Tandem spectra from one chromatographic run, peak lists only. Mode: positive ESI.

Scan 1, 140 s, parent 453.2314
127.077 6
149.061 7
177.052 8
223.101 6
228.004 6
229.131 6
243.072 10
271.707 7
279.107 7
322.170 6
329.137 6
348.118 7
435.223 31
453.230 100

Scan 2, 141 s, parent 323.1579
81.035 11
124.075 100
125.078 12
153.129 9
190.122 15
202.122 10
217.001 8
232.070 9
243.059 10
245.981 9
250.123 11
269.210 9
305.142 8
306.122 10

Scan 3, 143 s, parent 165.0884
81.069 5
84.958 4
93.073 3
105.035 7
120.079 3
120.978 6
121.100 5
122.078 3
143.997 3
153.060 3
156.967 4
162.004 3
162.079 7
165.089 100

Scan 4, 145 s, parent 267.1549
99.040 7
111.124 13
125.056 7
130.072 7
150.022 6
164.068 9
195.059 10
197.012 6
211.135 7
220.933 13
222.032 9
231.078 9
256.030 10
267.154 100

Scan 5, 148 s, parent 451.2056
161.060 45
191.030 48
207.100 43
210.120 39
214.055 48
233.071 40
299.099 48
305.126 60
337.112 40
347.155 52
367.215 41
373.152 41
393.216 57
421.183 100

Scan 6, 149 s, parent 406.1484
79.053 9
106.031 18
121.069 17
124.041 32
149.060 10
187.075 9
235.096 12
249.109 10
250.068 21
268.085 16
269.076 12
312.945 11
403.127 10
406.151 100

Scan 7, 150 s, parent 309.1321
84.079 8
123.114 8
151.074 9
194.082 9
234.087 16
248.148 12
249.071 12
255.068 9
256.080 9
297.202 12
298.093 8
307.107 9
307.153 9
309.131 100

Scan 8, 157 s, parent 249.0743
83.047 5
86.095 5
129.074 7
146.063 5
151.037 5
156.067 8
161.101 6
181.041 5
186.096 10
218.068 6
220.064 5
231.133 6
237.086 6
249.076 100

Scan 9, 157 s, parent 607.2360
181.049 12
255.098 9
267.158 13
291.124 22
309.070 11
337.106 34
365.139 36
445.183 16
446.172 10
505.178 9
588.215 10
604.206 12
605.221 18
607.234 100

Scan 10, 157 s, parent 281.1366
105.016 5
151.017 6
165.057 5
165.092 7
176.112 6
177.098 5
180.038 4
191.069 5
199.078 5
208.108 5
233.064 6
251.122 16
264.167 6
281.136 100

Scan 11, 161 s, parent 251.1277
109.042 7
115.054 5
117.091 4
118.100 7
147.120 8
173.130 5
195.012 7
195.074 6
205.087 5
217.090 5
234.044 6
235.135 6
240.041 7
251.126 100

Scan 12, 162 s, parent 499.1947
139.042 11
153.056 12
181.046 12
262.071 11
274.113 11
299.169 11
333.094 12
338.055 13
368.060 14
435.280 12
456.073 11
496.047 12
497.134 12
499.199 100

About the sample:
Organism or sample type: Homo sapiens
Instrument: maXis
Run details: material: feces
Data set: Danone fermentation study
MassIVE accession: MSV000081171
